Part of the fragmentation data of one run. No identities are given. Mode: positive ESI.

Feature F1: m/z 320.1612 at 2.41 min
120.0794,15 | 127.0859,59 |
155.0818,56 | 174.0606,13 |
197.0781,14 | 201.1243,16 |
209.1284,18 | 210.0627,21 |
219.1086,38 | 223.1076,13 |
263.1378,14 | 264.1354,16 |
305.1570,13 | 320.1598,100

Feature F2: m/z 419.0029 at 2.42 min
103.0377,29 | 200.9899,23 |
201.1224,16 | 215.1373,17 |
221.0206,41 | 237.0309,29 |
257.1006,19 | 280.1414,19 |
286.1348,17 | 326.9858,23 |
382.1736,20 | 399.1994,25 |
417.2002,17 | 419.0045,100

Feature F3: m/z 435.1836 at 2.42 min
81.0726,8 | 173.1235,8 |
187.1086,9 | 223.1112,7 |
238.1084,8 | 279.1364,10 |
280.1028,6 | 297.0943,7 |
316.1608,11 | 325.1380,9 |
415.1452,9 | 433.1532,12 |
433.2031,31 | 435.1828,100

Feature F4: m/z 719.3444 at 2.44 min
127.0733,15 | 131.0865,21 |
180.0658,23 | 181.0462,15 |
211.1108,15 | 212.1002,22 |
237.1220,16 | 299.1208,22 |
341.1324,33 | 359.1471,30 |
361.2091,48 | 479.2356,21 |
560.2003,15 | 719.3439,100

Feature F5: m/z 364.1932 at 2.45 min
136.0788,21 | 171.1150,19 |
197.0721,22 | 217.1199,20 |
219.1479,18 | 240.1191,23 |
245.1228,17 | 263.1372,100 |
287.1029,17 | 301.1605,20 |
346.1775,17 | 347.1207,41 |
362.1241,16 | 362.2039,62

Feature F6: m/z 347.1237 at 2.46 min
148.0394,24 | 165.0761,17 |
169.1011,19 | 184.0751,22 |
186.0751,21 | 241.0966,25 |
268.0952,16 | 275.0732,18 |
284.0828,19 | 287.0972,15 |
303.0746,15 | 328.1211,16 |
345.0982,16 | 347.1255,100

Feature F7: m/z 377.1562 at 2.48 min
99.0459,6 | 116.0734,8 |
120.0808,6 | 170.0684,6 |
172.0885,21 | 198.0670,8 |
200.0812,6 | 216.0761,8 |
234.1371,4 | 243.0885,100 |
244.0929,8 | 271.0715,5 |
359.1347,5 | 375.1386,7

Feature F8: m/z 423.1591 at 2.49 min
195.0581,2 | 207.0513,2 |
233.0694,6 | 251.0789,6 |
265.1196,2 | 277.0943,3 |
303.1029,2 | 321.1216,4 |
322.1362,2 | 336.2165,2 |
363.1599,2 | 365.1484,3 |
421.1707,9 | 423.1614,100

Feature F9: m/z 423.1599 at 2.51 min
277.0994,3 | 305.1588,5 |
363.1617,18 | 421.1670,90 |
423.1607,100

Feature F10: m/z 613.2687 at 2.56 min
172.0414,3 | 197.0769,6 |
217.1530,2 | 239.0946,2 |
269.1590,2 | 315.1410,3 |
356.2658,2 | 404.0559,2 |
417.1704,5 | 576.2166,2 |
610.2122,3 | 610.2736,3 |
611.2480,11 | 613.2672,100

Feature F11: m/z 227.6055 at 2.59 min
89.0616,13 | 126.0486,16 |
139.0484,13 | 145.0175,33 |
152.0638,17 | 161.0639,85 |
163.0282,62 | 181.0423,14 |
183.0783,65 | 183.1048,9 |
189.0408,36 | 205.0914,100 |
207.0546,50 | 225.0666,9

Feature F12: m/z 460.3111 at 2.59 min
179.0388,13 | 201.1274,17 |
214.0854,14 | 215.1430,13 |
221.1434,13 | 231.1138,13 |
415.2546,31 | 416.2648,13 |
417.0534,13 | 439.2104,15 |
441.1821,13 | 458.1346,13 |
458.1837,14 | 460.3134,100

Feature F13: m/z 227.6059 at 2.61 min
141.0671,11 | 150.0643,12 |
161.0648,44 | 162.0689,21 |
163.0271,43 | 168.1066,12 |
181.0388,21 | 183.0749,46 |
184.0812,18 | 196.0836,25 |
205.0914,100 | 206.0907,12 |
207.0516,18 | 207.0899,12

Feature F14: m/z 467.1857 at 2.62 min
117.0744,2 | 189.0446,3 |
207.0567,3 | 233.0702,5 |
247.0879,3 | 251.0789,5 |
260.1240,2 | 277.0935,3 |
295.1226,2 | 303.1091,2 |
351.1206,2 | 407.1796,3 |
465.1936,18 | 467.1874,100

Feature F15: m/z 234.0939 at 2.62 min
126.0411,4 | 134.0178,4 |
139.0515,17 | 145.0181,5 |
148.0562,6 | 152.0587,10 |
161.0648,15 | 174.0718,4 |
183.0777,20 | 205.0923,21 |
206.0903,4 | 207.0514,3 |
212.0791,6 | 234.0945,100

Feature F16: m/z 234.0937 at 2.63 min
126.0432,4 | 139.0511,5 |
146.0427,7 | 148.0565,7 |
152.0588,6 | 155.0467,5 |
161.0654,11 | 183.0781,29 |
189.0417,7 | 196.0927,3 |
205.0858,12 | 207.0574,8 |
217.0502,3 | 234.0934,100

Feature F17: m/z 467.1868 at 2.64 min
349.1823,4 | 407.1880,21 |
408.1934,3 | 465.1933,100 |
467.1871,45

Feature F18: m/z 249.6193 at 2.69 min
139.0533,27 | 145.0167,13 |
161.0658,54 | 163.0267,32 |
174.0733,21 | 183.0788,37 |
189.0427,32 | 196.0844,19 |
205.0412,11 | 205.0937,54 |
207.0535,80 | 225.0627,40 |
227.1045,100 | 233.0682,38

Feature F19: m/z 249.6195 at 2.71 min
139.0017,6 | 157.0513,8 |
160.0555,8 | 161.0639,9 |
163.0280,24 | 181.0381,6 |
183.0778,16 | 189.0439,13 |
205.0914,26 | 207.0528,20 |
223.0519,6 | 227.1040,100 |
228.1072,6 | 233.0686,17

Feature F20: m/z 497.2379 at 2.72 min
437.2352,13 | 495.2411,100 |
497.2415,8

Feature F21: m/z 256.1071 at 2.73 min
161.0653,20 | 163.0296,5 |
168.0581,14 | 174.0712,5 |
181.0562,4 | 183.0773,18 |
189.0432,6 | 203.0775,7 |
205.0900,11 | 207.0559,12 |
225.0828,6 | 227.1057,13 |
251.0779,8 | 256.1070,100

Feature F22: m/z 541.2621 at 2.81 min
481.2627,13 | 539.2668,100 |
541.2651,24

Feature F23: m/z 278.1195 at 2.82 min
120.0801,8 | 145.0177,6 |
146.0398,14 | 147.0432,5 |
155.0425,8 | 160.0449,7 |
183.0818,9 | 196.0849,10 |
205.0851,6 | 227.1044,21 |
233.0594,5 | 249.1135,7 |
251.0832,10 | 278.1195,100

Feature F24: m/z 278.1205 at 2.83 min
113.0409,7 | 115.0749,8 |
163.0252,10 | 168.0506,7 |
174.0737,9 | 181.0394,10 |
190.0697,11 | 196.0861,16 |
203.0773,15 | 218.0963,15 |
225.0897,10 | 227.1000,12 |
233.0717,8 | 278.1210,100

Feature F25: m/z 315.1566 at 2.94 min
89.0599,7 | 133.0865,3 |
145.0182,3 | 163.0291,4 |
183.0751,3 | 189.0449,7 |
196.0890,4 | 207.0535,10 |
233.0716,6 | 240.1117,4 |
251.0858,8 | 277.0955,5 |
293.1445,14 | 315.1568,100

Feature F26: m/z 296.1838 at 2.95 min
80.0552,22 | 89.0587,100 |
100.0747,8 | 102.0660,16 |
115.0760,10 | 124.0794,20 |
133.0864,46 | 134.0840,10 |
151.0968,10 | 155.1006,14 |
168.1114,11 | 177.1135,27 |
199.1242,16 | 221.1398,8

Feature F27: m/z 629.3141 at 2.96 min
197.1348,1 | 217.1153,2 |
274.1144,2 | 312.1534,1 |
329.1809,1 | 411.0647,2 |
569.3152,9 | 570.3142,2 |
607.3311,1 | 626.2734,2 |
627.1715,2 | 627.2130,2 |
627.3196,43 | 629.3149,100

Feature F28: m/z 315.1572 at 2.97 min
89.0578,6 | 133.0863,4 |
144.0789,3 | 161.0633,3 |
163.0254,4 | 166.0885,4 |
205.0897,3 | 207.0576,7 |
218.0961,3 | 233.0717,5 |
251.0768,5 | 277.0970,4 |
293.1436,13 | 315.1575,100

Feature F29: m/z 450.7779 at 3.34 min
80.0551,15 | 87.0428,15 |
89.0595,100 | 102.0676,14 |
124.0798,11 | 133.0863,95 |
134.0895,11 | 155.0976,24 |
177.1122,47 | 178.1165,6 |
199.1245,20 | 221.1388,18 |
243.1560,8 | 265.1642,6

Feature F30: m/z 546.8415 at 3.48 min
89.0593,82 | 102.0685,9 |
133.0861,100 | 144.0742,8 |
155.0978,10 | 166.0883,8 |
177.1122,52 | 188.1027,8 |
199.1250,14 | 221.1405,31 |
232.1284,9 | 243.1546,18 |
265.1623,13 | 545.2881,29

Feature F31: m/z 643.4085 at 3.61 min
89.0587,98 | 133.0862,100 |
177.1115,57 | 199.1246,12 |
221.1369,13 | 254.1409,17 |
265.1672,11 | 276.1617,14 |
298.1664,12 | 612.8852,16 |
634.8950,84 | 635.3979,46 |
637.3769,25 | 643.4084,100

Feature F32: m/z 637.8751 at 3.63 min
87.0423,10 | 89.0587,100 |
124.0816,14 | 131.0706,9 |
133.0856,89 | 177.1123,61 |
199.1260,11 | 221.1392,47 |
243.1542,13 | 265.1638,13 |
283.1750,13 | 317.6978,9 |
634.8889,16 | 635.3887,13

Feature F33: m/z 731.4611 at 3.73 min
89.0585,31 | 133.0851,39 |
155.1016,8 | 177.1130,33 |
221.1355,17 | 255.1596,10 |
265.1679,11 | 722.9451,35 |
723.4567,19 | 723.9404,8 |
725.4291,16 | 725.9249,13 |
729.3226,12 | 731.4614,100

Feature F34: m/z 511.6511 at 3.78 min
80.0551,11 | 87.0432,11 |
89.0590,100 | 102.0673,17 |
124.0804,27 | 133.0866,82 |
144.0779,18 | 155.1002,24 |
166.0915,15 | 177.1111,73 |
199.1254,22 | 221.1382,38 |
243.1535,12 | 265.1633,17

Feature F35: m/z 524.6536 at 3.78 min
87.0428,19 | 89.0595,76 |
102.0680,12 | 133.0848,100 |
134.0914,12 | 144.0791,14 |
155.0985,19 | 166.0896,25 |
177.1131,58 | 188.1038,17 |
199.1276,14 | 221.1378,40 |
232.1286,22 | 243.1521,28

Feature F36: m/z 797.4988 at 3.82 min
89.0581,100 | 116.0709,30 |
133.0867,68 | 143.0726,24 |
155.0693,26 | 173.0834,36 |
177.1067,41 | 233.0585,26 |
340.7162,28 | 495.5181,29 |
516.1719,23 | 614.5526,24 |
776.9852,23 | 797.4981,93

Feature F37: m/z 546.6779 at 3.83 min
87.0460,13 | 89.0593,78 |
133.0846,100 | 144.0775,15 |
149.1026,16 | 155.0988,17 |
166.0944,15 | 168.1096,14 |
177.1130,44 | 199.1284,13 |
221.1392,46 | 265.1714,32 |
543.3154,18 | 544.3276,21

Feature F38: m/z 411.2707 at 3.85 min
105.0562,5 | 133.0827,7 |
139.1127,9 | 185.0932,5 |
188.1041,5 | 251.8146,6 |
253.1488,5 | 259.1612,5 |
277.0030,5 | 316.1146,5 |
351.2540,6 | 379.1330,5 |
392.8759,6 | 411.2715,100

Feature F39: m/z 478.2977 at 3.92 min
89.0598,9 | 133.0850,10 |
175.0886,4 | 177.1114,4 |
221.1391,4 | 347.1838,4 |
380.3327,69 | 381.3341,34 |
382.3455,10 | 383.3523,3 |
398.3429,23 | 399.3476,8 |
400.3523,4 | 478.3003,100

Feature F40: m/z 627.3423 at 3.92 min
89.0585,33 | 124.0826,32 |
133.0865,82 | 150.0914,22 |
168.1011,21 | 177.1124,40 |
273.1617,31 | 291.1715,68 |
292.1740,32 | 293.1875,64 |
609.3245,33 | 624.0341,100 |
625.0393,34 | 627.3401,33

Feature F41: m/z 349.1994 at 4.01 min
93.0729,8 | 107.0864,15 |
130.0718,8 | 149.1319,100 |
177.0636,7 | 178.0395,7 |
195.1431,9 | 203.1067,7 |
209.0769,11 | 227.1555,9 |
275.2048,8 | 295.1595,9 |
340.1729,7 | 349.2035,12

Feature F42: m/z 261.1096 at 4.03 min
79.0262,15 | 93.0681,13 |
109.0642,14 | 125.0972,13 |
129.0735,13 | 193.0887,14 |
206.9804,15 | 214.2185,29 |
215.0644,11 | 215.1492,11 |
244.0954,10 | 254.1328,14 |
257.0281,17 | 261.1112,100

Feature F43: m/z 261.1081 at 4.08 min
79.0209,6 | 88.0760,6 |
128.0911,5 | 133.1017,6 |
175.0583,5 | 177.0172,5 |
205.1069,5 | 209.0340,7 |
214.2192,23 | 221.0929,4 |
232.1478,6 | 239.0955,9 |
259.2036,4 | 261.1100,100

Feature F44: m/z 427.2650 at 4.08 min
117.0967,15 | 149.1347,9 |
175.1333,26 | 251.1506,8 |
259.0586,8 | 334.0043,8 |
405.2458,8 | 409.2517,8 |
410.2020,7 | 425.1636,7 |
425.1882,9 | 425.2534,16 |
425.2982,15 | 427.2672,100

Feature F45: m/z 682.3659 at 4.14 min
141.0495,19 | 163.0400,17 |
177.1127,17 | 188.0699,17 |
207.0648,100 | 208.0639,18 |
251.1583,13 | 353.2366,17 |
441.2456,14 | 497.1693,15 |
611.3091,22 | 665.3369,46 |
665.3751,19 | 679.4307,17

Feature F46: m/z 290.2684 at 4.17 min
88.8836,6 | 105.0683,5 |
145.0490,5 | 147.0744,5 |
157.1018,5 | 158.1248,5 |
163.1500,5 | 167.0827,5 |
181.0964,5 | 211.0995,6 |
212.1334,6 | 228.2333,30 |
266.1102,6 | 290.2713,100

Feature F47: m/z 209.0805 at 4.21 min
83.0128,7 | 115.9616,5 |
125.0215,27 | 143.0355,7 |
152.0406,9 | 163.0792,9 |
166.1319,8 | 167.0356,5 |
185.9246,8 | 191.0733,14 |
193.0426,5 | 207.1113,8 |
207.1578,22 | 209.0819,100

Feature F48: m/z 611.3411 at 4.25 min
117.0946,8 | 133.0800,12 |
150.0909,56 | 168.1039,88 |
169.1066,14 | 177.1132,25 |
199.1200,9 | 275.1717,25 |
277.1608,9 | 293.1857,100 |
294.1893,31 | 525.2857,9 |
609.3956,12 | 611.3438,70

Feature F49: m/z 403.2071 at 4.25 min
84.0792,6 | 147.0771,7 |
173.1310,6 | 235.1720,6 |
254.2037,6 | 255.1815,7 |
261.1940,9 | 346.1571,7 |
351.2595,6 | 356.1207,7 |
371.1774,7 | 401.1452,16 |
401.7051,6 | 403.2084,100

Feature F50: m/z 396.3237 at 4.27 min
107.0876,12 | 133.0985,15 |
146.0508,10 | 161.0582,18 |
180.1447,11 | 209.0766,22 |
227.1319,12 | 303.3314,10 |
359.1862,22 | 377.2006,10 |
378.3030,16 | 379.3029,12 |
394.3038,12 | 396.3281,100

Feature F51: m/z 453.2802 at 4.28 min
133.0998,100 | 137.0228,45 |
149.1292,51 | 153.0916,60 |
161.0882,50 | 195.0868,49 |
198.0828,69 | 325.2242,51 |
395.2864,49 | 423.1107,57 |
431.1736,51 | 433.3549,70 |
434.3225,60 | 435.3037,57

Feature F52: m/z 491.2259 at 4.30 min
121.1002,16 | 171.0824,11 |
213.1259,12 | 229.1617,13 |
235.1460,19 | 245.1441,13 |
265.1004,22 | 345.2588,12 |
398.9667,12 | 488.2701,13 |
488.3040,17 | 489.2643,19 |
489.3048,21 | 491.2294,100

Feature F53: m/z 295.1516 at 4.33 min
86.0958,10 | 117.0671,9 |
123.0431,10 | 123.1195,9 |
139.0789,15 | 144.0027,9 |
165.0582,9 | 220.0741,14 |
221.1373,11 | 223.1328,12 |
224.1108,12 | 275.2042,16 |
277.2094,10 | 295.1512,100

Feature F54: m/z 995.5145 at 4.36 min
205.1079,16 | 231.1346,11 |
239.1283,11 | 248.0596,11 |
293.1808,11 | 419.1442,9 |
522.2663,13 | 539.1625,14 |
545.2546,11 | 594.4002,9 |
689.3127,9 | 808.4416,12 |
933.5273,25 | 995.5170,100

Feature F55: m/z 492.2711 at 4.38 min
115.0552,11 | 119.0825,11 |
156.0795,13 | 185.1285,12 |
211.1465,11 | 262.1440,11 |
287.1768,13 | 289.1562,18 |
333.1786,28 | 334.1845,14 |
373.1845,12 | 437.2509,14 |
489.2661,20 | 492.2690,100

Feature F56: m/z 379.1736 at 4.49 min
93.0683,15 | 99.0433,11 |
122.0959,14 | 136.0742,12 |
177.1314,10 | 215.0819,10 |
241.1804,10 | 276.2271,10 |
319.1560,12 | 322.2680,13 |
347.1208,10 | 377.1984,14 |
377.2317,26 | 379.1780,100

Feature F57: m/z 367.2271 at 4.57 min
121.0640,24 | 135.0822,41 |
147.0815,28 | 157.1198,18 |
161.0965,15 | 173.0985,42 |
187.1470,15 | 199.1533,18 |
207.1358,27 | 241.1597,18 |
321.2181,20 | 349.2141,37 |
349.2543,16 | 367.2318,100

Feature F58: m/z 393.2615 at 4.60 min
90.9948,7 | 133.1017,7 |
145.0641,7 | 159.0123,6 |
201.1685,8 | 252.1631,8 |
275.0068,8 | 329.2259,8 |
333.2480,12 | 360.0023,7 |
377.2047,18 | 391.2458,13 |
391.3642,8 | 393.2578,100

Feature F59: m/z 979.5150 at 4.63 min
252.1140,8 | 298.1708,7 |
339.1755,7 | 378.3287,7 |
470.2635,8 | 506.2802,8 |
535.2943,10 | 712.3038,11 |
754.3844,10 | 855.4363,8 |
864.4668,10 | 935.5417,10 |
977.5085,15 | 979.5209,100

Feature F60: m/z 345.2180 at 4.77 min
81.0691,8 | 121.0664,11 |
158.0624,8 | 184.0744,22 |
199.0884,8 | 206.0714,8 |
216.0679,11 | 219.0712,19 |
268.1497,7 | 284.1984,14 |
285.2011,37 | 286.2044,11 |
343.0551,7 | 345.2151,100

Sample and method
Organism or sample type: Homo sapiens
Acquired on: maXis
Study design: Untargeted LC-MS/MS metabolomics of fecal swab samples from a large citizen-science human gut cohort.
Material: feces
Extract: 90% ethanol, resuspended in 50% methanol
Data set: AmericanGut3K dataset
MassIVE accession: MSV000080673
